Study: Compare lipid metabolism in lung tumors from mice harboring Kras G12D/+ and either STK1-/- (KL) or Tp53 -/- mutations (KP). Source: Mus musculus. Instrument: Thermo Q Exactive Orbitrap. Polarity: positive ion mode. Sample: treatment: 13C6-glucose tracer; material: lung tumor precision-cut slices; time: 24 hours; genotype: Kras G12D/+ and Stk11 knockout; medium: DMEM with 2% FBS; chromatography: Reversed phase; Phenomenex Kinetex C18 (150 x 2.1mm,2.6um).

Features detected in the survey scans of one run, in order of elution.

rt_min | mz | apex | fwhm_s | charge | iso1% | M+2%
1.50 | 345.086 | 1.0e6 | 9 | - | - | -
1.59 | 268.104 | 6.5e5 | 10 | - | - | -
1.61 | 338.050 | 1.2e6 | 26 | 1 | 8 | -
1.61 | 273.120 | 7.4e5 | 9 | 1 | 12 | -
1.62 | 370.740 | 1.4e6 | 11 | - | - | -
1.62 | 312.782 | 1.4e6 | 9 | - | - | -
1.62 | 345.858 | 6.1e5 | 15 | - | - | -
1.63 | 256.820 | 4.9e6 | 12 | - | - | -
1.63 | 254.823 | 3.6e6 | 11 | - | - | -
1.63 | 430.696 | 3.1e6 | 9 | - | - | -
1.63 | 372.737 | 2.9e6 | 10 | - | - | -
1.63 | 258.817 | 2.6e6 | 10 | - | - | -
1.63 | 314.779 | 2.1e6 | 10 | - | - | -
1.63 | 548.610 | 1.6e6 | 9 | - | - | -
1.63 | 492.648 | 1.5e6 | 9 | - | - | -
1.63 | 316.776 | 1.3e6 | 10 | - | - | -
1.63 | 376.731 | 9.3e5 | 10 | - | - | -
1.63 | 285.902 | 7.2e5 | 13 | - | - | -
1.63 | 341.060 | 6.3e5 | 27 | - | - | -
1.64 | 432.693 | 3.4e6 | 10 | - | - | -
1.64 | 374.734 | 2.4e6 | 10 | - | - | -
1.64 | 490.651 | 2.3e6 | 9 | - | - | -
1.64 | 488.654 | 2.0e6 | 11 | - | - | -
1.64 | 608.566 | 1.0e6 | 9 | - | - | -
1.64 | 343.861 | 6.3e5 | 12 | - | - | -
1.64 | 434.690 | 1.7e6 | 9 | - | - | -
1.64 | 546.613 | 1.4e6 | 9 | - | - | -
1.64 | 428.699 | 1.4e6 | 9 | - | - | -
1.64 | 448.667 | 9.3e5 | 15 | - | - | -
1.64 | 446.670 | 8.8e5 | 16 | - | - | -
1.64 | 666.524 | 6.3e5 | 8 | - | - | -
1.64 | 512.699 | 6.2e5 | 11 | - | - | -
1.65 | 550.607 | 1.2e6 | 9 | - | - | -
1.65 | 394.785 | 8.4e5 | 14 | - | - | -
1.65 | 604.571 | 8.0e5 | 9 | - | - | -
1.65 | 506.626 | 7.9e5 | 15 | - | - | -
1.65 | 486.657 | 7.6e5 | 10 | - | - | -
1.65 | 610.562 | 6.3e5 | 8 | - | - | -
1.66 | 606.568 | 1.1e6 | 11 | - | - | -
1.66 | 338.823 | 9.3e5 | 13 | - | - | -
1.66 | 454.740 | 9.0e5 | 14 | - | - | -
1.66 | 336.826 | 6.7e5 | 14 | - | - | -
1.67 | 278.868 | 1.4e6 | 18 | - | - | -
1.67 | 360.871 | 1.1e6 | 16 | - | - | -
1.67 | 504.628 | 7.9e5 | 13 | - | - | -
1.68 | 502.829 | 1.9e6 | 15 | - | - | -
1.68 | 500.832 | 1.4e6 | 17 | - | - | -
1.68 | 478.785 | 1.2e6 | 15 | - | - | -
1.68 | 398.779 | 9.0e5 | 13 | - | - | -
1.68 | 564.584 | 7.2e5 | 12 | - | - | -
1.68 | 538.740 | 7.0e5 | 13 | - | - | -
1.68 | 620.743 | 6.6e5 | 14 | - | - | -
1.68 | 270.797 | 6.6e5 | 23 | - | - | -
1.69 | 272.794 | 9.5e5 | 22 | - | - | -
1.69 | 536.743 | 9.3e5 | 12 | - | - | -
1.69 | 724.794 | 8.7e5 | 15 | - | - | -
1.69 | 456.737 | 7.7e5 | 13 | - | - | -
1.69 | 514.696 | 6.8e5 | 10 | - | - | -
1.69 | 596.699 | 6.4e5 | 11 | - | - | -
1.70 | 504.826 | 8.0e5 | 17 | - | - | -
1.70 | 702.746 | 6.4e5 | 13 | - | - | -
1.70 | 594.702 | 6.4e5 | 12 | - | - | -
1.70 | 384.915 | 3.4e6 | 19 | - | - | -
1.70 | 280.865 | 1.4e6 | 16 | - | - | -
1.70 | 302.912 | 1.4e6 | 19 | - | - | -
1.70 | 560.788 | 1.3e6 | 15 | - | - | -
1.70 | 388.711 | 8.1e5 | 18 | - | - | -
1.70 | 586.829 | 8.0e5 | 15 | - | - | -
1.70 | 480.782 | 7.9e5 | 14 | - | - | -
1.71 | 442.874 | 3.3e6 | 17 | 1 | 7 | -
1.71 | 326.956 | 2.4e6 | 23 | 1 | 8 | 32
1.71 | 420.826 | 2.2e6 | 18 | - | - | -
1.71 | 418.829 | 1.8e6 | 17 | - | - | -
1.71 | 632.921 | 1.7e6 | 19 | - | - | -
1.71 | 584.832 | 1.5e6 | 15 | - | - | -
1.71 | 396.782 | 1.3e6 | 14 | - | - | -
1.71 | 618.746 | 8.6e5 | 13 | - | - | -
1.71 | 562.785 | 8.5e5 | 14 | - | - | -
1.71 | 700.749 | 8.3e5 | 12 | - | - | -
1.71 | 476.788 | 7.8e5 | 14 | - | - | -
1.71 | 668.832 | 7.1e5 | 13 | - | - | -
1.71 | 390.708 | 6.3e5 | 15 | - | - | -
1.72 | 548.921 | 3.4e6 | 20 | 1 | 13 | 64
1.72 | 642.791 | 1.2e6 | 13 | - | - | -
1.72 | 422.823 | 1.1e6 | 15 | - | - | -
1.72 | 656.965 | 1.1e6 | 21 | - | - | -
1.72 | 304.909 | 9.6e5 | 18 | - | - | -
1.72 | 558.791 | 8.7e5 | 15 | - | - | -
1.72 | 644.788 | 7.9e5 | 12 | - | - | -
1.72 | 640.794 | 7.4e5 | 13 | - | - | -
1.73 | 410.957 | 3.0e6 | 22 | - | - | -
1.73 | 606.880 | 1.9e6 | 17 | - | - | -
1.73 | 582.835 | 1.2e6 | 15 | - | - | -
1.73 | 362.868 | 1.1e6 | 17 | - | - | -
1.73 | 436.800 | 7.9e5 | 18 | - | - | -
1.73 | 528.871 | 6.9e5 | 16 | - | - | -
1.73 | 517.012 | 6.2e5 | 27 | - | - | -
1.74 | 500.991 | 1.4e6 | 26 | 1 | 15 | -
1.74 | 664.838 | 1.0e6 | 15 | - | - | -
1.75 | 572.966 | 6.5e6 | 24 | - | - | -
1.75 | 654.968 | 3.9e6 | 22 | 1 | 17 | -
1.75 | 444.871 | 3.1e6 | 18 | 1 | 8 | 35
1.75 | 386.912 | 2.3e6 | 19 | - | - | -
1.75 | 254.982 | 2.0e6 | 34 | - | - | -
1.75 | 688.882 | 1.4e6 | 16 | 1 | 17 | 103
1.75 | 666.835 | 1.3e6 | 14 | 1 | 14 | -
1.75 | 714.924 | 1.3e6 | 16 | 1 | 16 | -
1.75 | 352.004 | 1.0e6 | 33 | - | - | -
1.75 | 402.886 | 6.8e5 | 19 | - | - | -
1.76 | 466.918 | 5.8e6 | 19 | - | - | -
1.76 | 468.915 | 3.6e6 | 19 | - | - | -
1.76 | 516.010 | 3.0e6 | 28 | - | - | -
1.76 | 262.925 | 2.6e6 | 21 | - | - | -
1.76 | 524.877 | 2.2e6 | 17 | - | - | -
1.76 | 608.876 | 1.7e6 | 17 | 1 | 12 | -
1.76 | 277.974 | 1.0e6 | 22 | - | - | -
1.76 | 722.797 | 7.0e5 | 13 | - | - | -
1.76 | 600.806 | 6.4e5 | 15 | - | - | -
1.77 | 630.924 | 2.7e6 | 18 | 1 | 15 | -
1.77 | 736.971 | 2.4e6 | 20 | - | - | -
1.77 | 526.874 | 2.1e6 | 18 | - | - | -
1.77 | 574.962 | 1.9e6 | 24 | - | - | -
1.77 | 460.845 | 1.0e6 | 18 | - | - | -
1.77 | 748.838 | 8.6e5 | 14 | - | - | -
1.77 | 542.848 | 6.9e5 | 17 | - | - | -
1.77 | 435.008 | 6.1e5 | 29 | - | - | -
1.77 | 261.130 | 1.0e6 | 23 | - | - | -
1.77 | 566.892 | 7.9e5 | 17 | - | - | -
1.78 | 418.988 | 1.4e6 | 30 | - | - | -
1.78 | 400.889 | 9.7e5 | 18 | - | - | -
1.78 | 564.895 | 9.3e5 | 20 | - | - | -
1.78 | 573.969 | 8.4e5 | 25 | - | - | -
1.78 | 746.841 | 8.2e5 | 15 | - | - | -
1.78 | 548.028 | 8.0e5 | 28 | - | - | -
1.78 | 508.934 | 7.8e5 | 21 | - | - | -
1.78 | 622.853 | 7.3e5 | 14 | - | - | -
1.78 | 540.851 | 7.0e5 | 15 | - | - | -
1.78 | 299.008 | 6.8e5 | 25 | - | - | -
1.78 | 518.803 | 6.2e5 | 17 | - | - | -
1.79 | 712.927 | 1.9e6 | 18 | - | - | -
1.79 | 458.847 | 9.7e5 | 18 | - | - | -
1.79 | 738.968 | 8.1e5 | 20 | - | - | -
1.79 | 582.994 | 7.1e5 | 28 | - | - | -
1.80 | 302.019 | 4.6e6 | 25 | - | - | -
1.80 | 679.013 | 4.2e6 | 26 | - | - | -
1.80 | 424.933 | 2.1e6 | 20 | 1 | 10 | 39
1.80 | 482.892 | 1.5e6 | 19 | - | - | -
1.80 | 284.105 | 9.4e5 | 19 | 1 | 28 | -
1.80 | 466.025 | 8.0e5 | 26 | - | - | -
1.81 | 276.902 | 1.0e6 | 18 | - | - | -
1.81 | 624.850 | 7.4e5 | 15 | - | - | -
1.82 | 434.007 | 2.9e6 | 30 | - | - | -
1.82 | 588.940 | 1.3e6 | 20 | - | - | -
1.82 | 333.991 | 8.2e5 | 22 | - | - | -
1.82 | 646.898 | 7.3e5 | 16 | - | - | -
1.82 | 342.930 | 7.1e5 | 21 | - | - | -
1.83 | 317.992 | 7.1e5 | 21 | - | - | -
1.83 | 305.083 | 6.6e5 | 18 | - | - | -
1.84 | 448.978 | 4.6e6 | 27 | 1 | 13 | 7
1.84 | 506.937 | 2.0e6 | 20 | - | - | -
1.84 | 340.071 | 1.2e6 | 26 | - | - | -
1.84 | 326.056 | 1.1e6 | 28 | - | - | -
1.84 | 484.889 | 9.8e5 | 18 | - | - | -
1.84 | 444.098 | 9.6e5 | 16 | - | - | -
1.84 | 670.943 | 8.4e5 | 20 | - | - | -
1.84 | 281.095 | 3.3e6 | 20 | - | - | -
1.84 | 395.115 | 1.0e6 | 16 | - | - | -
1.84 | 526.101 | 8.7e5 | 14 | - | - | -
1.84 | 680.016 | 7.3e5 | 23 | - | - | -
1.84 | 363.098 | 6.5e5 | 16 | - | - | -
1.85 | 530.981 | 3.3e6 | 25 | 1 | 15 | -
1.86 | 271.002 | 8.7e5 | 36 | - | - | -
1.86 | 300.079 | 6.3e5 | 21 | - | - | -
1.87 | 540.204 | 1.7e6 | 19 | 1 | 17 | -
1.87 | 694.987 | 7.9e5 | 23 | - | - | -
1.89 | 362.095 | 5.7e6 | 17 | - | - | -
1.89 | 365.105 | 3.0e6 | 17 | 1 | 10 | -
1.89 | 612.984 | 1.4e6 | 23 | - | - | -
1.89 | 284.009 | 6.1e5 | 21 | - | - | -
1.90 | 537.194 | 1.8e6 | 18 | 1 | 19 | -
1.90 | 506.957 | 6.0e5 | 23 | - | - | -
1.91 | 378.068 | 1.1e6 | 17 | 1 | 15 | -
1.92 | 311.089 | 8.2e5 | 30 | 1 | 15 | -
1.93 | 366.975 | 3.3e6 | 28 | - | - | -
1.93 | 301.074 | 7.9e5 | 21 | - | - | -
1.95 | 302.073 | 1.4e6 | 19 | - | - | -
1.97 | 390.993 | 1.2e6 | 28 | - | - | -
1.99 | 613.005 | 9.9e5 | 26 | - | - | -
1.99 | 300.946 | 8.8e5 | 26 | - | - | -
2.00 | 448.999 | 9.7e5 | 29 | - | - | -
2.01 | 292.959 | 1.9e6 | 29 | - | - | -
2.04 | 538.968 | 9.1e5 | 27 | 1 | 19 | -
2.05 | 531.002 | 1.7e6 | 29 | - | - | -
2.05 | 456.965 | 1.0e6 | 27 | - | - | -
2.05 | 308.990 | 7.3e5 | 30 | - | - | -
2.05 | 374.962 | 6.8e5 | 27 | - | - | -
2.06 | 620.971 | 6.2e5 | 28 | - | - | -
2.53 | 268.131 | 8.6e5 | 28 | - | - | -
2.56 | 252.157 | 1.5e6 | 32 | - | - | -
2.66 | 344.984 | 9.8e5 | 83 | - | - | -
2.91 | 262.982 | 7.0e5 | 126 | - | - | -
3.82 | 334.186 | 6.8e5 | 55 | 1 | 16 | -
3.95 | 282.146 | 2.0e6 | 23 | - | - | -
3.95 | 288.154 | 1.8e6 | 21 | - | - | -
3.96 | 303.239 | 7.0e5 | 25 | - | - | -
4.02 | 509.356 | 8.7e5 | 17 | 1 | 28 | -
4.30 | 336.202 | 8.3e5 | 17 | 1 | 16 | -
4.32 | 265.189 | 8.4e5 | 7 | 1 | 14 | -
4.32 | 299.162 | 7.4e5 | 8 | 1 | 12 | -
4.36 | 375.214 | 1.6e6 | 7 | 1 | 20 | 2
4.36 | 317.211 | 1.0e6 | 7 | 1 | 20 | -
4.36 | 353.232 | 7.2e5 | 8 | 1 | 20 | -
4.37 | 335.222 | 9.4e5 | 8 | 1 | 21 | -
4.37 | 318.191 | 8.5e5 | 14 | 1 | 16 | -
4.45 | 280.188 | 1.1e6 | 6 | 1 | 15 | -
4.55 | 268.188 | 3.1e6 | 8 | 1 | 14 | -
4.64 | 425.337 | 1.6e6 | 5 | 1 | 28 | 3
4.64 | 465.330 | 8.0e5 | 5 | 1 | 26 | -
4.71 | 294.204 | 2.9e6 | 5 | 1 | 15 | -
4.71 | 254.211 | 2.9e6 | 5 | 1 | 18 | -
4.71 | 272.222 | 1.3e6 | 5 | 1 | 15 | -
4.75 | 378.212 | 2.0e6 | 7 | 1 | 17 | -
4.78 | 439.353 | 4.6e6 | 5 | 1 | 27 | 3
4.78 | 479.345 | 2.1e6 | 5 | 1 | 25 | 4
4.78 | 516.412 | 7.0e5 | 4 | 1 | 26 | -
4.79 | 317.172 | 6.6e5 | 6 | 1 | 17 | -
4.80 | 362.217 | 1.7e6 | 13 | 1 | 18 | -
4.80 | 298.178 | 1.1e6 | 7 | - | - | -
4.80 | 319.270 | 6.9e5 | 7 | 1 | 18 | -
4.81 | 271.227 | 9.3e5 | 14 | - | - | -
4.89 | 452.249 | 9.8e5 | 12 | 1 | 20 | -
4.92 | 493.361 | 4.9e6 | 5 | 1 | 27 | 4
4.92 | 530.427 | 1.5e6 | 5 | 1 | 26 | 5
4.94 | 250.178 | 1.5e6 | 8 | 1 | 21 | -
4.95 | 295.227 | 7.6e5 | 15 | 1 | 20 | -
4.96 | 516.208 | 4.2e6 | 8 | 1 | 26 | 9
4.97 | 343.188 | 4.4e6 | 6 | 1 | 16 | -
4.97 | 521.163 | 6.7e5 | 8 | 1 | 25 | 9
4.99 | 393.286 | 3.6e6 | 5 | 1 | 23 | 2
4.99 | 376.259 | 3.0e6 | 5 | 1 | 22 | 2
5.01 | 449.149 | 8.9e5 | 5 | 1 | 20 | -
5.01 | 466.175 | 7.0e5 | 5 | 1 | 23 | -
5.05 | 404.206 | 1.2e6 | 5 | 1 | 24 | -
5.05 | 387.180 | 5.9e6 | 5 | 1 | 24 | 2
5.05 | 409.162 | 8.1e5 | 5 | 1 | 23 | -
5.07 | 383.167 | 1.1e6 | 6 | 1 | 18 | -
5.14 | 310.235 | 1.1e6 | 6 | 1 | 15 | -
5.16 | 257.168 | 1.3e6 | 5 | 1 | 13 | 5
5.19 | 469.363 | 9.0e5 | 5 | 1 | 24 | -
5.19 | 491.345 | 7.1e5 | 5 | 1 | 25 | -
5.20 | 263.201 | 1.2e6 | 5 | 1 | 19 | -
5.20 | 303.193 | 6.1e5 | 5 | 1 | 19 | -
5.21 | 325.285 | 3.0e6 | 5 | 1 | 20 | -
5.21 | 481.400 | 6.3e5 | 5 | 1 | 30 | -
5.21 | 674.505 | 6.1e5 | 10 | 1 | 37 | -
5.22 | 313.237 | 1.3e6 | 6 | 1 | 20 | -
5.23 | 327.008 | 1.8e6 | 20 | 1 | 10 | 98
5.25 | 280.188 | 6.2e5 | 5 | 1 | 15 | -
5.26 | 258.206 | 9.9e5 | 5 | 1 | 15 | -
5.26 | 400.306 | 8.9e5 | 6 | 1 | 20 | -
5.27 | 256.227 | 7.3e5 | 9 | 1 | 16 | -
5.30 | 644.458 | 8.0e5 | 9 | 1 | 31 | -
5.38 | 271.227 | 9.4e5 | 21 | - | - | -
5.38 | 285.242 | 8.9e5 | 21 | - | - | -
5.38 | 337.105 | 7.4e5 | 5 | 1 | 18 | -
5.46 | 433.331 | 2.0e6 | 5 | 1 | 27 | 4
5.47 | 702.500 | 7.7e5 | 8 | 1 | 37 | 6
5.53 | 431.316 | 9.3e5 | 6 | 1 | 30 | -
5.58 | 734.525 | 6.7e5 | 5 | 1 | 37 | 12
5.59 | 344.280 | 1.4e6 | 4 | 1 | 22 | 4
5.60 | 319.224 | 1.6e6 | 5 | 1 | 17 | -
5.60 | 446.241 | 8.0e5 | 4 | 1 | 25 | -
5.60 | 409.174 | 7.3e5 | 4 | 1 | 20 | -
5.61 | 387.192 | 5.0e6 | 5 | 1 | 21 | 2
5.61 | 690.499 | 1.3e6 | 6 | 1 | 36 | 9
5.61 | 326.199 | 1.1e6 | 5 | 1 | 16 | 7
5.61 | 331.155 | 7.0e5 | 5 | 1 | 11 | 7
5.62 | 402.343 | 1.5e6 | 4 | 1 | 20 | -
5.62 | 381.251 | 1.4e6 | 4 | 1 | 18 | 7
5.64 | 279.232 | 5.7e6 | 8 | 1 | 19 | 2
5.65 | 646.473 | 1.8e6 | 6 | 1 | 33 | 6
5.66 | 685.583 | 1.5e6 | 5 | 1 | 41 | 8
5.66 | 289.179 | 9.9e5 | 12 | 1 | 22 | -
5.67 | 332.279 | 1.3e6 | 7 | 1 | 17 | -
5.67 | 270.315 | 2.4e6 | 7 | 1 | 19 | 3
5.67 | 311.126 | 2.1e6 | 7 | 1 | 11 | 5
5.67 | 602.447 | 2.0e6 | 6 | 1 | 30 | 7
5.67 | 441.368 | 6.7e5 | 10 | 1 | 23 | -
5.68 | 271.274 | 2.3e6 | 8 | - | - | -
5.68 | 594.160 | 1.0e6 | 5 | 1 | 33 | -
5.68 | 599.263 | 6.9e5 | 5 | 1 | 25 | 10
5.72 | 558.421 | 2.0e6 | 6 | 1 | 28 | 5
5.73 | 253.216 | 2.1e6 | 8 | 1 | 18 | -
5.73 | 288.253 | 1.2e6 | 6 | 1 | 14 | -
5.74 | 293.208 | 2.5e6 | 6 | 1 | 15 | 4
5.74 | 371.326 | 6.9e5 | 8 | 1 | 24 | -
5.74 | 294.206 | 6.7e5 | 5 | 1 | 14 | -
5.74 | 388.305 | 1.1e6 | 5 | 1 | 21 | -
5.74 | 321.149 | 7.8e5 | 6 | 1 | 15 | -
5.75 | 514.395 | 1.9e6 | 6 | 1 | 28 | 4
5.77 | 343.133 | 6.1e5 | 5 | 1 | 16 | -
5.80 | 303.231 | 3.2e6 | 6 | 1 | 21 | 2
5.80 | 470.368 | 1.8e6 | 6 | 1 | 24 | 5
5.81 | 343.225 | 1.3e6 | 4 | 1 | 27 | -
5.81 | 327.078 | 1.8e6 | 6 | 1 | 20 | -
5.81 | 427.352 | 7.9e5 | 5 | 1 | 24 | -
5.84 | 426.342 | 1.7e6 | 6 | 1 | 17 | 5
5.84 | 279.195 | 6.4e5 | 10 | 1 | 17 | -
5.85 | 434.311 | 7.5e5 | 6 | 1 | 18 | -
5.86 | 355.152 | 2.3e6 | 6 | 1 | 15 | -
5.86 | 253.214 | 2.0e6 | 5 | 1 | 14 | -
5.86 | 328.215 | 1.8e6 | 5 | 1 | 15 | -
5.86 | 323.266 | 1.7e6 | 6 | 1 | 16 | -
5.88 | 614.181 | 9.2e5 | 9 | 1 | 39 | -
5.88 | 676.233 | 7.0e5 | 10 | 1 | 47 | -
5.88 | 352.320 | 6.1e5 | 9 | 1 | 23 | -
5.88 | 748.541 | 6.7e5 | 5 | 1 | 26 | -
5.89 | 291.195 | 2.7e6 | 5 | 1 | 19 | -
5.89 | 256.144 | 9.9e5 | 5 | 1 | 13 | 35
5.89 | 370.295 | 8.1e5 | 6 | 1 | 20 | -
5.89 | 698.179 | 8.0e5 | 10 | 1 | 41 | 10
5.89 | 331.187 | 6.7e5 | 5 | 1 | 23 | -
5.89 | 386.326 | 6.4e5 | 20 | 1 | 23 | -
5.89 | 430.888 | 6.3e5 | 6 | - | - | -
5.90 | 382.316 | 1.2e6 | 6 | 1 | 15 | -
5.90 | 644.493 | 1.2e6 | 5 | 1 | 35 | 6
5.90 | 724.450 | 7.4e5 | 5 | 1 | 38 | -
5.92 | 304.299 | 5.0e6 | 9 | 1 | 23 | 3
5.92 | 600.467 | 2.4e6 | 5 | 1 | 29 | 7
5.92 | 680.424 | 1.2e6 | 5 | 1 | 34 | -
5.92 | 355.284 | 1.1e6 | 9 | 1 | 26 | -
5.93 | 556.441 | 4.2e6 | 5 | 1 | 29 | 6
5.93 | 297.240 | 2.1e6 | 5 | 1 | 16 | -
5.93 | 704.514 | 1.6e6 | 5 | 1 | 38 | 8
5.93 | 399.178 | 1.6e6 | 6 | 1 | 17 | -
5.93 | 299.258 | 1.5e6 | 31 | - | - | -
5.93 | 484.384 | 9.8e5 | 7 | 1 | 22 | -
5.94 | 292.284 | 4.7e6 | 5 | 1 | 18 | -
5.94 | 377.196 | 3.5e6 | 6 | 1 | 19 | 4
5.94 | 372.241 | 2.1e6 | 5 | 1 | 21 | 6
5.94 | 636.398 | 1.4e6 | 5 | 1 | 33 | 6
5.94 | 512.415 | 6.0e6 | 5 | 1 | 30 | 4
5.94 | 592.372 | 1.8e6 | 5 | 1 | 30 | 6
5.95 | 548.346 | 3.0e6 | 5 | 1 | 25 | 4
5.95 | 321.263 | 1.1e6 | 6 | 1 | 14 | -
5.96 | 421.223 | 5.6e6 | 5 | 1 | 19 | 5
5.96 | 660.488 | 2.5e6 | 5 | 1 | 32 | 7
5.96 | 429.318 | 2.2e6 | 5 | 1 | 24 | 3
5.96 | 399.241 | 1.6e6 | 5 | 1 | 19 | 5
5.96 | 385.292 | 1.1e6 | 5 | 1 | 20 | -
5.96 | 473.344 | 1.1e6 | 6 | 1 | 31 | -
5.96 | 341.266 | 1.1e6 | 5 | 1 | 17 | -
5.97 | 363.310 | 6.1e6 | 5 | 1 | 23 | 2
5.97 | 465.249 | 3.1e6 | 5 | 1 | 20 | 4
5.97 | 366.300 | 1.5e6 | 7 | 1 | 25 | -
5.97 | 407.336 | 1.4e6 | 5 | 1 | 20 | -
5.97 | 443.204 | 1.3e6 | 5 | 1 | 16 | -
5.97 | 341.305 | 1.1e6 | 24 | - | - | -
5.97 | 440.358 | 9.1e5 | 8 | 1 | 22 | -
5.97 | 443.267 | 8.2e5 | 5 | 1 | 28 | -
5.97 | 338.290 | 6.4e5 | 6 | 1 | 20 | -
6.00 | 343.154 | 1.1e6 | 6 | 1 | 20 | -
6.00 | 365.135 | 7.4e5 | 6 | 1 | 18 | -
6.00 | 509.335 | 7.2e5 | 5 | 1 | 32 | -
6.01 | 616.462 | 3.8e6 | 5 | 1 | 31 | 7
6.01 | 437.373 | 1.5e6 | 5 | 1 | 27 | 4
6.01 | 368.315 | 8.7e5 | 29 | - | - | -
6.01 | 396.332 | 7.1e5 | 9 | 1 | 23 | -
6.03 | 277.237 | 1.5e6 | 6 | 1 | 16 | -
6.03 | 274.274 | 1.2e6 | 7 | 1 | 15 | -
6.03 | 269.247 | 8.6e5 | 6 | 1 | 21 | -
6.05 | 572.436 | 4.6e6 | 5 | 1 | 30 | 6
6.05 | 288.253 | 2.0e6 | 5 | 1 | 14 | -
6.05 | 335.165 | 1.9e6 | 6 | 1 | 16 | 4
6.05 | 490.292 | 1.9e6 | 5 | 1 | 25 | 4
6.05 | 357.147 | 1.3e6 | 8 | 1 | 20 | -
6.06 | 441.368 | 1.7e6 | 6 | 1 | 23 | 3
6.08 | 413.230 | 1.0e6 | 5 | 1 | 20 | -
6.08 | 343.227 | 9.2e5 | 5 | - | - | -
6.10 | 528.410 | 4.1e6 | 5 | 1 | 30 | 5
6.10 | 440.267 | 8.7e5 | 5 | 1 | 20 | -
6.13 | 299.269 | 6.8e5 | 9 | 1 | 19 | -
6.15 | 620.436 | 7.0e5 | 5 | 1 | 32 | 9
6.15 | 586.301 | 6.8e5 | 5 | 1 | 30 | -
6.15 | 484.384 | 3.8e6 | 6 | 1 | 28 | 5
6.15 | 546.308 | 1.9e6 | 5 | 1 | 27 | 5
6.15 | 564.319 | 8.1e5 | 5 | 1 | 26 | -
6.16 | 321.240 | 8.9e5 | 25 | 1 | 19 | -
6.18 | 291.253 | 7.7e5 | 8 | 1 | 19 | -
6.19 | 489.298 | 2.3e6 | 7 | 1 | 22 | -
6.19 | 355.224 | 2.2e6 | 5 | 1 | 17 | -
6.21 | 417.336 | 3.1e6 | 5 | 1 | 30 | 5
6.21 | 421.232 | 1.6e6 | 5 | 1 | 20 | -
6.21 | 576.410 | 8.3e5 | 5 | 1 | 31 | -
6.22 | 440.358 | 3.7e6 | 5 | 1 | 24 | 3
6.22 | 289.154 | 1.9e6 | 6 | 1 | 12 | -
6.22 | 354.230 | 1.0e6 | 5 | 1 | 17 | 36
6.22 | 533.336 | 9.7e5 | 4 | 1 | 25 | -
6.22 | 299.161 | 7.8e5 | 5 | 1 | 14 | -
6.24 | 361.222 | 5.5e6 | 6 | 1 | 19 | 2
